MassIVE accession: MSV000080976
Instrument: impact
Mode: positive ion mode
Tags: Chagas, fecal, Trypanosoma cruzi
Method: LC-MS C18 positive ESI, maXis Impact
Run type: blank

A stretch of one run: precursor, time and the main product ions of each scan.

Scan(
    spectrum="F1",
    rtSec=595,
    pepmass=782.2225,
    peakList={87.050: 999, 117.096: 623, 175.136: 607, 380.248: 596, 409.269: 577, 438.292: 538, 467.312: 719, 505.337: 539, 525.353: 518, 563.381: 554, 679.461: 746, 778.875: 623, 779.205: 897, 779.537: 835}
)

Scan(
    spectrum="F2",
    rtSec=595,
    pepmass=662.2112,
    peakList={117.096: 999, 175.138: 712, 215.144: 434, 409.272: 468, 438.292: 465, 447.295: 757, 467.310: 826, 505.337: 430, 519.336: 510, 540.362: 458, 563.374: 448, 576.393: 451, 577.379: 510, 577.884: 538}
)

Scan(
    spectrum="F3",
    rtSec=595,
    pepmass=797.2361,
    peakList={99.085: 786, 117.096: 999, 157.107: 647, 157.127: 955, 175.137: 828, 409.268: 571, 438.292: 645, 447.295: 585, 496.331: 860, 505.334: 862, 547.362: 618, 679.458: 631, 737.502: 652, 795.543: 819}
)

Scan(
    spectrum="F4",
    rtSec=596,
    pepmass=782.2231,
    peakList={87.050: 997, 117.096: 999, 175.138: 809, 186.128: 653, 409.270: 589, 438.290: 693, 447.291: 732, 467.314: 713, 496.332: 671, 505.334: 648, 679.465: 641, 737.502: 712, 778.866: 605, 779.209: 914}
)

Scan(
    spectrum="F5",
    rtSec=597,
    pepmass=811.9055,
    peakList={87.050: 999, 99.084: 156, 115.080: 141, 117.097: 491, 157.126: 236, 175.137: 374, 186.126: 163, 203.131: 413, 233.175: 215, 261.172: 169, 409.265: 134, 447.291: 168, 467.313: 152, 795.546: 164}
)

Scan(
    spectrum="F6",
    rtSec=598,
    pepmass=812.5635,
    peakList={87.050: 999, 115.080: 199, 117.095: 501, 157.127: 220, 175.137: 476, 203.133: 277, 215.149: 181, 431.276: 176, 438.290: 202, 467.311: 201, 482.320: 178, 598.403: 219, 679.463: 183, 709.471: 155}
)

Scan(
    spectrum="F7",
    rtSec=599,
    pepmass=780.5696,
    peakList={87.050: 607, 117.096: 918, 175.137: 638, 186.129: 576, 355.072: 999, 356.072: 626, 409.270: 568, 438.289: 913, 447.294: 648, 467.312: 719, 467.815: 619, 496.333: 607, 525.352: 825, 554.374: 612}
)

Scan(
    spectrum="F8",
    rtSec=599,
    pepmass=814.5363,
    peakList={81.038: 45, 87.050: 276, 117.097: 56, 175.137: 50, 200.125: 55, 203.132: 69, 395.256: 45, 424.264: 43, 467.310: 70, 482.315: 42, 511.347: 44, 812.555: 58, 812.894: 484, 814.538: 999}
)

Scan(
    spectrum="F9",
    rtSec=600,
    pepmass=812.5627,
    peakList={87.050: 999, 117.096: 411, 145.090: 195, 157.126: 148, 175.136: 147, 203.132: 391, 233.176: 208, 261.172: 196, 438.289: 196, 447.293: 159, 453.298: 195, 467.310: 188, 467.808: 147, 795.551: 170}
)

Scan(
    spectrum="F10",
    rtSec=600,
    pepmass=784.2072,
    peakList={117.096: 187, 175.137: 211, 389.255: 148, 409.273: 187, 438.291: 213, 447.294: 169, 467.312: 177, 496.332: 192, 505.332: 156, 525.352: 272, 563.379: 175, 583.397: 137, 679.461: 148, 784.210: 999}
)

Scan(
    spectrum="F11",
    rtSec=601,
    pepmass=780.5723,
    peakList={87.049: 575, 117.096: 899, 175.137: 526, 389.251: 659, 409.269: 642, 438.290: 697, 447.292: 757, 467.311: 999, 496.331: 647, 505.335: 524, 525.352: 502, 554.375: 624, 679.459: 526, 737.497: 691}
)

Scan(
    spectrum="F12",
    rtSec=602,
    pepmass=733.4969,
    peakList={99.084: 117, 117.096: 139, 133.089: 89, 157.127: 184, 175.136: 78, 215.167: 95, 233.179: 67, 410.260: 70, 525.355: 94, 583.391: 68, 641.441: 68, 731.495: 104, 731.994: 122, 733.490: 999}
)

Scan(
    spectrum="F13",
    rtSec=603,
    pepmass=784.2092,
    peakList={87.049: 147, 117.096: 238, 175.138: 165, 380.251: 144, 389.253: 144, 409.269: 197, 438.289: 216, 467.309: 233, 496.329: 154, 505.335: 149, 525.350: 156, 621.418: 151, 737.504: 161, 784.211: 999}
)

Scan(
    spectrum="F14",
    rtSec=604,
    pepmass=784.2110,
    peakList={117.095: 316, 380.248: 231, 409.268: 256, 438.290: 318, 447.294: 209, 467.312: 298, 467.814: 180, 496.332: 300, 525.352: 203, 554.376: 197, 621.420: 209, 679.461: 181, 737.506: 182, 784.210: 999}
)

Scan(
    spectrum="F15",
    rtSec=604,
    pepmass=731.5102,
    peakList={99.086: 334, 115.080: 568, 117.098: 523, 144.083: 353, 157.128: 999, 175.136: 336, 215.170: 303, 233.177: 334, 429.276: 312, 710.482: 270, 727.973: 682, 728.485: 975, 728.758: 272, 728.992: 379}
)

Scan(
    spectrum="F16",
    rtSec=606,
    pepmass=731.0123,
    peakList={87.049: 371, 99.085: 371, 115.082: 278, 117.097: 572, 157.127: 724, 175.136: 539, 215.168: 402, 467.305: 226, 710.738: 236, 727.471: 999, 727.986: 916, 728.481: 875, 728.760: 267, 728.970: 408}
)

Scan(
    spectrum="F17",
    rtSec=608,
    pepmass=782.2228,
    peakList={117.097: 823, 175.137: 815, 380.249: 754, 409.269: 606, 438.291: 846, 447.296: 762, 467.311: 999, 496.333: 847, 505.336: 614, 525.353: 807, 563.376: 745, 621.417: 832, 679.459: 722, 737.500: 611}
)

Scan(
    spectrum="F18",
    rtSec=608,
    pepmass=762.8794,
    peakList={117.096: 999, 175.138: 887, 233.178: 799, 389.251: 678, 409.269: 655, 438.290: 844, 447.297: 802, 467.315: 715, 496.331: 810, 505.335: 979, 583.392: 580, 612.413: 588, 679.460: 593, 737.504: 790}
)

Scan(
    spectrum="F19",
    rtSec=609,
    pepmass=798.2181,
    peakList={99.087: 140, 115.081: 134, 117.095: 204, 175.137: 194, 179.119: 112, 186.127: 121, 433.279: 125, 518.349: 127, 525.859: 119, 621.417: 118, 679.459: 134, 737.506: 117, 795.540: 159, 798.216: 999}
)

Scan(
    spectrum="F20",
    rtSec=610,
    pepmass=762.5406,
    peakList={115.080: 563, 117.097: 999, 157.128: 786, 175.135: 672, 186.129: 700, 447.288: 527, 467.313: 875, 467.811: 517, 496.330: 608, 505.334: 733, 525.357: 784, 525.860: 550, 737.496: 730, 759.005: 502}
)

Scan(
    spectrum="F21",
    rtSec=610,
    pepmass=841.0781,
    peakList={87.050: 999, 117.096: 767, 175.134: 477, 200.127: 313, 203.132: 476, 380.242: 331, 447.295: 355, 525.355: 329, 563.374: 296, 583.395: 278, 783.535: 654, 783.877: 526, 784.210: 636, 784.543: 309}
)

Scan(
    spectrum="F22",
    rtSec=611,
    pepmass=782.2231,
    peakList={117.096: 999, 175.136: 722, 389.251: 617, 409.267: 581, 438.288: 883, 447.297: 665, 467.311: 951, 496.333: 854, 505.337: 773, 525.355: 642, 554.372: 634, 563.379: 585, 621.417: 681, 737.502: 786}
)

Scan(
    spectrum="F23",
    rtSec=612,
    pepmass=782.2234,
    peakList={117.096: 771, 175.137: 963, 409.268: 706, 438.289: 831, 447.296: 896, 467.312: 999, 496.331: 798, 505.335: 882, 525.353: 789, 563.374: 739, 583.389: 613, 621.418: 776, 679.458: 757, 737.505: 754}
)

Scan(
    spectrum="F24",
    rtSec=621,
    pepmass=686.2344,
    peakList={115.079: 789, 117.095: 840, 175.137: 762, 367.226: 712, 389.254: 753, 409.270: 885, 410.260: 675, 433.284: 744, 447.289: 767, 467.311: 967, 496.329: 798, 525.353: 662, 554.373: 999, 563.377: 675}
)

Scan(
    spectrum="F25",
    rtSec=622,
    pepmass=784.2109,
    peakList={117.095: 141, 380.248: 161, 409.270: 198, 438.292: 192, 447.295: 154, 467.310: 261, 467.812: 153, 496.330: 217, 496.834: 150, 505.334: 139, 525.350: 184, 554.373: 155, 737.503: 141, 784.209: 999}
)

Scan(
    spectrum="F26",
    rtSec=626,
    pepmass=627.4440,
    peakList={115.081: 178, 117.093: 248, 158.968: 605, 175.136: 458, 216.925: 446, 226.955: 999, 233.180: 156, 371.243: 194, 389.244: 186, 447.296: 158, 453.296: 164, 505.334: 194, 622.424: 164, 625.312: 162}
)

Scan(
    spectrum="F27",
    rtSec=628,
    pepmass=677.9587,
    peakList={117.095: 171, 380.249: 142, 409.268: 212, 438.287: 247, 447.297: 168, 467.314: 188, 496.328: 146, 525.357: 213, 554.380: 143, 583.397: 145, 621.417: 141, 675.453: 175, 675.956: 125, 677.962: 999}
)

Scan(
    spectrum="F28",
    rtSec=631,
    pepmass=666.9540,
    peakList={87.051: 123, 137.112: 111, 226.957: 185, 313.204: 114, 438.289: 113, 438.788: 141, 467.315: 109, 489.324: 156, 525.349: 160, 583.894: 116, 612.418: 153, 613.403: 119, 663.463: 150, 666.953: 999}
)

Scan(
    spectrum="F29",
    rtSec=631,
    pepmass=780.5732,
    peakList={117.096: 518, 175.137: 518, 380.250: 659, 389.254: 445, 409.267: 597, 438.287: 999, 447.294: 646, 467.311: 853, 496.330: 581, 525.350: 457, 525.855: 477, 554.374: 562, 679.463: 748, 737.500: 636}
)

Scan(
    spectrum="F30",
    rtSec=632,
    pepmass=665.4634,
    peakList={87.049: 266, 117.096: 417, 158.969: 193, 226.955: 421, 467.310: 185, 467.816: 156, 496.330: 182, 525.357: 178, 662.456: 688, 662.702: 999, 662.957: 861, 663.199: 582, 663.431: 288, 663.961: 157}
)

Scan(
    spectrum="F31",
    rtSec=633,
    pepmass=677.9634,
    peakList={117.094: 172, 380.254: 181, 409.267: 221, 438.297: 214, 447.293: 239, 467.311: 344, 496.335: 185, 505.334: 200, 525.356: 185, 612.415: 186, 621.423: 205, 641.438: 191, 675.449: 169, 677.959: 999}
)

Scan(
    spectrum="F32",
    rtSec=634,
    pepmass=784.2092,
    peakList={117.097: 140, 186.128: 111, 389.250: 117, 409.271: 138, 438.292: 244, 447.295: 129, 467.314: 244, 496.335: 187, 525.355: 113, 554.377: 155, 583.395: 105, 679.459: 127, 737.505: 157, 784.211: 999}
)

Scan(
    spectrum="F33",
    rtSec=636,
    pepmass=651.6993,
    peakList={87.051: 122, 117.096: 98, 380.251: 135, 409.267: 174, 467.322: 97, 525.351: 117, 554.369: 147, 583.401: 97, 648.112: 562, 648.443: 999, 648.784: 496, 649.111: 293, 649.437: 165, 651.697: 810}
)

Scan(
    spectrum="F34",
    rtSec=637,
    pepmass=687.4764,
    peakList={117.095: 788, 175.137: 761, 186.131: 563, 380.247: 999, 389.254: 617, 424.281: 540, 438.286: 590, 447.294: 597, 496.336: 650, 525.355: 597, 541.347: 617, 641.436: 543, 666.951: 550, 679.462: 600}
)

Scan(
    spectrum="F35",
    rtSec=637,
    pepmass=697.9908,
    peakList={117.096: 711, 175.139: 518, 226.957: 999, 233.180: 559, 244.171: 426, 371.244: 420, 380.245: 403, 389.254: 440, 554.380: 449, 554.879: 414, 583.395: 440, 621.421: 389, 677.712: 654, 679.452: 449}
)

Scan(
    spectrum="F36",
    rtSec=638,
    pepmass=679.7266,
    peakList={117.096: 91, 409.270: 91, 438.284: 84, 447.294: 95, 467.310: 81, 496.331: 111, 525.352: 161, 525.852: 98, 554.373: 83, 677.411: 413, 677.460: 679, 677.708: 999, 677.960: 609, 678.206: 414}
)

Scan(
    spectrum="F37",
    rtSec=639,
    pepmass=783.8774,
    peakList={117.097: 130, 380.248: 125, 389.254: 108, 409.272: 127, 438.291: 173, 447.294: 123, 467.311: 185, 496.332: 139, 496.837: 110, 525.356: 144, 554.376: 90, 563.375: 104, 679.458: 93, 783.876: 999}
)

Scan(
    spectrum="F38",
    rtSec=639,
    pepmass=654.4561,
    peakList={158.968: 123, 216.926: 91, 226.956: 114, 438.793: 65, 467.305: 89, 505.339: 67, 554.379: 83, 637.413: 77, 651.441: 578, 651.695: 999, 651.947: 667, 652.196: 315, 652.447: 151, 652.698: 117}
)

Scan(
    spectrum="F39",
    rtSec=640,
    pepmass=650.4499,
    peakList={117.097: 100, 409.770: 66, 438.294: 83, 447.297: 73, 496.336: 91, 496.832: 66, 525.348: 77, 554.376: 85, 621.423: 90, 647.430: 289, 647.773: 188, 648.109: 999, 648.444: 840, 648.782: 494}
)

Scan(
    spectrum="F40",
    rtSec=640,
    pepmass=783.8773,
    peakList={117.097: 132, 175.137: 127, 380.251: 96, 409.271: 118, 438.290: 131, 438.792: 110, 447.295: 112, 467.313: 188, 496.334: 155, 554.375: 116, 621.415: 96, 679.464: 103, 737.503: 119, 783.877: 999}
)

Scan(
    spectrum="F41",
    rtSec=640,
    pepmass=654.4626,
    peakList={216.923: 70, 226.954: 83, 409.267: 68, 438.796: 66, 467.815: 76, 525.357: 109, 526.355: 71, 641.444: 80, 651.448: 658, 651.699: 999, 651.951: 782, 652.200: 450, 652.442: 231, 652.698: 92}
)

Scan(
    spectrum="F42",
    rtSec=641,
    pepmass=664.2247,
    peakList={87.050: 321, 186.127: 237, 226.954: 565, 409.266: 321, 438.297: 310, 447.300: 303, 467.312: 406, 468.306: 246, 525.354: 354, 554.369: 359, 576.382: 244, 583.404: 337, 662.456: 605, 662.707: 999}
)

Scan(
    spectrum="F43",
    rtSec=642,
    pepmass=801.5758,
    peakList={87.050: 634, 99.087: 642, 117.095: 999, 175.137: 781, 186.128: 663, 409.271: 726, 409.771: 603, 438.292: 603, 438.800: 638, 467.311: 797, 496.335: 863, 505.333: 955, 525.354: 761, 554.375: 716}
)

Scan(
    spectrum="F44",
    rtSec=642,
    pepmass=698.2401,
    peakList={87.050: 792, 117.096: 441, 175.139: 475, 186.127: 511, 226.954: 999, 380.249: 622, 467.307: 382, 475.308: 421, 504.335: 426, 554.383: 480, 562.375: 470, 621.415: 390, 677.963: 570, 695.225: 436}
)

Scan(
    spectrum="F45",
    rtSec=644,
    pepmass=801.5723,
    peakList={117.097: 950, 175.139: 749, 226.955: 678, 380.248: 604, 409.272: 853, 438.289: 941, 447.292: 607, 467.313: 999, 496.334: 913, 496.832: 639, 525.353: 675, 583.395: 697, 679.461: 747, 737.502: 771}
)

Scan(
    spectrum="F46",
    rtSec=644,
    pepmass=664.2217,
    peakList={157.128: 246, 158.967: 243, 175.136: 280, 226.954: 546, 409.273: 310, 417.271: 233, 417.772: 233, 438.287: 255, 496.333: 289, 547.365: 280, 576.384: 228, 583.390: 351, 662.460: 801, 662.709: 999}
)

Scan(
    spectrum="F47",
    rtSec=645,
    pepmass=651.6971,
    peakList={380.248: 119, 409.266: 122, 438.292: 209, 447.291: 140, 467.315: 118, 496.332: 186, 525.858: 127, 554.374: 210, 583.394: 130, 648.101: 225, 648.444: 557, 648.782: 229, 649.437: 134, 651.697: 999}
)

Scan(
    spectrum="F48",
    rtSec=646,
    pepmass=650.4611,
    peakList={447.292: 139, 467.314: 177, 496.333: 128, 505.338: 122, 525.357: 175, 554.375: 146, 583.397: 121, 621.423: 115, 646.930: 118, 647.428: 969, 647.762: 779, 648.102: 999, 648.440: 745, 648.775: 324}
)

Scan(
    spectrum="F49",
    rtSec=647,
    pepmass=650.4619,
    peakList={409.274: 135, 438.284: 137, 447.299: 147, 496.332: 214, 505.340: 110, 525.355: 142, 525.856: 117, 612.920: 122, 621.421: 163, 647.428: 905, 647.761: 932, 648.107: 999, 648.440: 769, 648.778: 357}
)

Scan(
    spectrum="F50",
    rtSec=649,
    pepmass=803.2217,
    peakList={380.252: 99, 438.292: 128, 447.297: 87, 467.312: 154, 467.816: 107, 496.332: 120, 496.837: 92, 505.334: 91, 525.353: 162, 554.881: 87, 583.396: 130, 679.462: 107, 795.544: 98, 803.224: 999}
)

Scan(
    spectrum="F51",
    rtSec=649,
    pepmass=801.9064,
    peakList={117.096: 814, 175.137: 549, 409.269: 709, 438.290: 971, 447.298: 901, 467.310: 999, 496.335: 719, 525.356: 811, 554.372: 639, 612.416: 555, 621.414: 577, 679.461: 566, 737.503: 675, 795.540: 628}
)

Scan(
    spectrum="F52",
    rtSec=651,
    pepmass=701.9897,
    peakList={115.080: 154, 117.096: 406, 175.134: 158, 216.925: 180, 226.955: 642, 467.309: 169, 525.351: 191, 698.457: 516, 698.961: 999, 699.227: 777, 699.473: 892, 699.727: 406, 699.978: 339, 700.466: 174}
)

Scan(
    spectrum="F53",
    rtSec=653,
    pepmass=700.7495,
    peakList={117.096: 163, 133.092: 135, 157.125: 138, 158.969: 239, 226.955: 520, 380.248: 190, 409.266: 168, 417.262: 153, 446.288: 126, 447.298: 132, 554.370: 134, 698.457: 999, 698.964: 859, 699.231: 710}
)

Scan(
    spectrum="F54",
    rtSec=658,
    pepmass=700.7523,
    peakList={117.095: 184, 158.969: 251, 226.956: 555, 438.293: 147, 467.313: 125, 525.855: 124, 562.873: 122, 591.393: 182, 598.907: 161, 612.914: 119, 679.465: 125, 698.454: 999, 698.961: 996, 699.231: 606}
)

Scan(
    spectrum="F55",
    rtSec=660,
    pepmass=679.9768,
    peakList={117.096: 457, 175.135: 306, 467.315: 231, 554.375: 246, 612.419: 240, 676.964: 246, 677.123: 209, 677.213: 570, 677.408: 984, 677.458: 999, 677.713: 645, 677.957: 295, 678.214: 228, 678.406: 323}
)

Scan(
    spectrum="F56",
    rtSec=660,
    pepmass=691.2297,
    peakList={117.097: 161, 158.969: 140, 216.924: 193, 226.956: 231, 496.329: 203, 519.331: 143, 612.917: 144, 687.810: 183, 687.973: 425, 688.218: 923, 688.470: 999, 688.721: 438, 688.972: 396, 689.460: 317}
)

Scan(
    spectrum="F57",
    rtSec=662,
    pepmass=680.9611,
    peakList={117.096: 254, 389.256: 201, 409.264: 191, 467.316: 202, 525.346: 216, 554.370: 266, 641.439: 173, 677.405: 526, 677.465: 419, 677.714: 415, 677.956: 441, 678.420: 306, 679.456: 296, 680.966: 999}
)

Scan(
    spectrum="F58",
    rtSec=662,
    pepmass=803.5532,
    peakList={117.096: 123, 175.137: 100, 380.248: 97, 389.251: 106, 409.269: 176, 438.289: 149, 447.293: 96, 467.310: 185, 467.817: 93, 496.330: 197, 496.836: 109, 525.351: 178, 554.369: 98, 803.555: 999}
)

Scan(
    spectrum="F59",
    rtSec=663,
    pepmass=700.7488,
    peakList={87.050: 185, 117.095: 200, 158.969: 195, 226.954: 738, 467.310: 179, 518.346: 179, 525.350: 180, 554.372: 190, 583.385: 185, 681.217: 165, 681.712: 164, 698.455: 911, 698.957: 999, 699.225: 692}
)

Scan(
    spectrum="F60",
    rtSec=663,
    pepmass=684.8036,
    peakList={87.049: 177, 117.096: 366, 175.135: 140, 226.956: 220, 424.279: 147, 438.283: 172, 447.292: 135, 649.416: 154, 666.705: 182, 680.959: 151, 681.213: 884, 681.460: 999, 681.711: 543, 681.965: 273}
)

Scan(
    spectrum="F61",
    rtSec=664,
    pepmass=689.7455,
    peakList={117.097: 92, 216.926: 108, 226.954: 150, 409.268: 77, 525.850: 107, 686.121: 345, 686.455: 690, 686.795: 999, 687.135: 618, 687.470: 438, 687.806: 250, 687.969: 274, 688.127: 72, 688.216: 346}
)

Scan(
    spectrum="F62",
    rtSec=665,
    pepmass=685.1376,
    peakList={81.036: 241, 87.049: 999, 117.095: 269, 175.136: 228, 216.926: 237, 233.180: 203, 261.170: 231, 313.201: 248, 402.263: 214, 467.811: 233, 681.457: 726, 681.712: 776, 681.959: 479, 682.214: 214}
)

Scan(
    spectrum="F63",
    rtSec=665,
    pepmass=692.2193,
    peakList={117.096: 138, 175.137: 101, 216.928: 205, 226.956: 205, 438.791: 161, 496.332: 110, 505.336: 104, 525.349: 113, 577.378: 100, 680.464: 99, 688.718: 160, 688.972: 115, 689.438: 134, 692.220: 999}
)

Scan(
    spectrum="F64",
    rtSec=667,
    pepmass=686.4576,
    peakList={87.050: 220, 117.096: 98, 158.968: 55, 175.136: 51, 203.128: 62, 226.955: 76, 233.179: 61, 409.268: 48, 438.287: 49, 447.290: 71, 525.357: 46, 554.374: 50, 671.124: 55, 686.454: 999}
)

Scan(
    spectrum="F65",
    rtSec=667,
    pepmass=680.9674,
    peakList={87.049: 349, 175.136: 200, 203.128: 141, 233.177: 134, 371.248: 136, 447.290: 133, 496.335: 139, 554.373: 145, 677.410: 411, 677.463: 457, 677.960: 218, 678.420: 232, 679.449: 238, 680.963: 999}
)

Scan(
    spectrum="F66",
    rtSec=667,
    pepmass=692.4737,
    peakList={99.086: 129, 151.090: 135, 216.925: 190, 226.955: 317, 409.264: 149, 438.287: 190, 467.310: 210, 496.332: 153, 519.337: 129, 525.356: 159, 583.892: 140, 606.916: 127, 689.449: 125, 692.470: 999}
)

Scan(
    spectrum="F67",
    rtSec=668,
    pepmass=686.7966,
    peakList={87.050: 316, 99.085: 87, 117.096: 83, 175.137: 105, 186.127: 75, 197.117: 78, 200.127: 108, 233.180: 84, 389.253: 100, 467.309: 83, 525.856: 91, 671.120: 115, 679.457: 76, 686.797: 999}
)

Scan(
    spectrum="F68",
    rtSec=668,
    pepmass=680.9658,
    peakList={87.049: 457, 117.096: 290, 175.137: 216, 226.956: 239, 409.271: 217, 467.312: 215, 496.331: 192, 583.397: 202, 677.410: 483, 677.463: 506, 677.715: 318, 678.416: 285, 679.463: 340, 680.969: 999}
)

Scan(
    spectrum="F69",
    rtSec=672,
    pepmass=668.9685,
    peakList={87.050: 198, 158.967: 208, 226.956: 825, 447.295: 159, 583.402: 167, 665.958: 528, 666.208: 999, 666.457: 856, 666.707: 864, 666.773: 315, 666.954: 342, 667.106: 370, 667.210: 277, 667.446: 542}
)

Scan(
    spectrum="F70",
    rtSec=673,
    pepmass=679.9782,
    peakList={87.051: 331, 226.954: 261, 447.297: 200, 467.308: 328, 496.331: 210, 525.359: 221, 641.439: 215, 676.959: 433, 677.217: 904, 677.410: 999, 677.456: 947, 677.719: 500, 677.966: 323, 678.412: 316}
)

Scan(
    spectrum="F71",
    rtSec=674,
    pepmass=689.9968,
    peakList={226.955: 221, 380.245: 174, 496.335: 152, 554.383: 141, 583.398: 140, 686.126: 140, 686.458: 801, 686.798: 999, 687.136: 937, 687.474: 482, 687.798: 261, 687.978: 308, 688.223: 469, 688.470: 507}
)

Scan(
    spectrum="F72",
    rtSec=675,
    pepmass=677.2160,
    peakList={117.095: 319, 175.138: 201, 233.180: 204, 389.250: 279, 431.281: 234, 438.292: 271, 438.797: 240, 447.297: 203, 467.811: 211, 525.353: 296, 554.372: 269, 583.398: 201, 675.445: 397, 677.214: 999}
)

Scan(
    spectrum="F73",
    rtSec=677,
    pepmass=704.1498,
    peakList={87.050: 503, 90.981: 136, 115.081: 124, 117.094: 137, 158.969: 311, 200.125: 197, 203.131: 197, 226.954: 999, 233.177: 115, 261.171: 141, 362.933: 165, 525.355: 117, 669.429: 122, 702.482: 234}
)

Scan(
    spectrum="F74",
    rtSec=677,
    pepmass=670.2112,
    peakList={87.050: 382, 117.095: 351, 158.969: 646, 175.140: 330, 226.953: 902, 467.319: 552, 525.353: 416, 666.460: 392, 666.709: 999, 666.773: 688, 666.957: 536, 667.102: 612, 667.205: 623, 667.446: 416}
)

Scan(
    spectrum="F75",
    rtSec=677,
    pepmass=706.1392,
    peakList={87.050: 240, 158.969: 98, 200.124: 94, 203.131: 103, 226.954: 303, 261.171: 90, 438.786: 80, 692.213: 90, 702.973: 281, 703.226: 480, 703.478: 301, 703.733: 172, 703.972: 112, 706.140: 999}
)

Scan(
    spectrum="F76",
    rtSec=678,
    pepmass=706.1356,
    peakList={87.049: 313, 158.968: 89, 175.140: 132, 203.130: 180, 226.955: 387, 233.179: 99, 702.724: 99, 702.969: 216, 703.220: 328, 703.474: 207, 703.730: 258, 703.984: 119, 704.467: 135, 706.137: 999}
)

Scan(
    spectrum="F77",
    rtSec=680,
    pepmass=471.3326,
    peakList={135.009: 41, 471.332: 999}
)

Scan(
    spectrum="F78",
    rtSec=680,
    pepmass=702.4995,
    peakList={87.051: 859, 117.097: 379, 158.968: 350, 175.137: 464, 203.133: 431, 226.956: 999, 341.197: 261, 380.251: 244, 467.311: 412, 496.838: 229, 621.422: 211, 698.956: 745, 699.462: 399, 702.489: 345}
)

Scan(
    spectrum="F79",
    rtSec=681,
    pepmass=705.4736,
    peakList={87.051: 240, 99.086: 59, 158.968: 103, 175.138: 90, 200.127: 84, 226.956: 393, 233.179: 62, 702.485: 106, 702.735: 120, 702.987: 190, 703.232: 318, 703.485: 240, 703.730: 65, 705.470: 999}
)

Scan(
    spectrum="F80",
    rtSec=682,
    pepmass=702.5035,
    peakList={87.050: 644, 115.081: 176, 117.098: 251, 158.970: 247, 203.132: 248, 226.956: 999, 409.271: 162, 467.310: 247, 525.351: 189, 554.379: 194, 698.967: 461, 699.456: 340, 699.957: 176, 702.496: 207}
)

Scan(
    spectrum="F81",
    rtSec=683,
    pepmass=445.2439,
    peakList={90.981: 89, 175.035: 91, 176.070: 106, 184.895: 55, 341.199: 142, 399.238: 300, 400.240: 99, 443.301: 148, 443.340: 269, 445.244: 999}
)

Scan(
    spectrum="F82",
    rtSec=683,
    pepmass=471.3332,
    peakList={469.345: 46, 469.392: 56, 471.334: 999}
)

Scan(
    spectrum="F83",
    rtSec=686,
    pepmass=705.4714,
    peakList={87.049: 205, 158.969: 158, 226.956: 548, 362.924: 75, 467.313: 84, 525.856: 87, 612.414: 78, 702.475: 162, 702.723: 166, 702.978: 331, 703.231: 317, 703.473: 150, 703.730: 164, 705.470: 999}
)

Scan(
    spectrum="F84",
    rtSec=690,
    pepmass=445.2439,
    peakList={90.982: 58, 175.041: 69, 176.067: 55, 341.196: 114, 399.238: 358, 443.296: 161, 443.338: 353, 445.244: 999}
)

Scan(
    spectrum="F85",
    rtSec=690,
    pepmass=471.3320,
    peakList={469.320: 62, 471.333: 999}
)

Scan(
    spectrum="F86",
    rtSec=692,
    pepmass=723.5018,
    peakList={81.038: 340, 87.050: 999, 117.097: 348, 175.137: 446, 203.132: 311, 216.929: 221, 226.957: 891, 319.218: 234, 417.248: 338, 438.289: 232, 706.986: 332, 709.500: 405, 710.150: 261, 721.485: 279}
)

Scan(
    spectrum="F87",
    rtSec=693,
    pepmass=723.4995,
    peakList={81.037: 399, 87.051: 999, 117.096: 330, 157.125: 248, 175.138: 303, 203.130: 499, 216.928: 332, 226.954: 272, 313.204: 256, 371.243: 210, 417.250: 229, 525.854: 220, 583.394: 203, 591.376: 275}
)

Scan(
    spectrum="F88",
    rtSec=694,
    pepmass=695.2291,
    peakList={158.968: 122, 216.927: 236, 226.954: 176, 438.794: 148, 467.313: 308, 496.335: 166, 525.353: 156, 554.376: 218, 691.972: 169, 692.221: 246, 692.477: 268, 692.713: 122, 692.974: 141, 695.227: 999}
)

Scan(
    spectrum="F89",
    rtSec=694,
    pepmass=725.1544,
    peakList={87.050: 316, 117.097: 102, 175.136: 60, 200.125: 58, 203.135: 78, 216.928: 55, 226.957: 71, 423.274: 45, 438.292: 39, 452.278: 53, 475.293: 65, 706.484: 57, 706.732: 52, 725.152: 999}
)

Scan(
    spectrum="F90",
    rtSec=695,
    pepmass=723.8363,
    peakList={87.049: 999, 117.095: 380, 157.127: 181, 158.969: 183, 175.140: 200, 200.128: 325, 203.133: 289, 216.926: 187, 226.956: 193, 255.158: 204, 438.289: 220, 467.315: 214, 475.281: 171, 706.481: 297}
)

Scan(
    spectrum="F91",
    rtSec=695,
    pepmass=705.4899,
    peakList={87.050: 144, 158.970: 169, 226.958: 999, 362.932: 123, 438.297: 138, 447.290: 176, 496.333: 169, 505.340: 131, 702.488: 492, 702.741: 483, 702.990: 467, 703.228: 357, 703.490: 194, 703.979: 139}
)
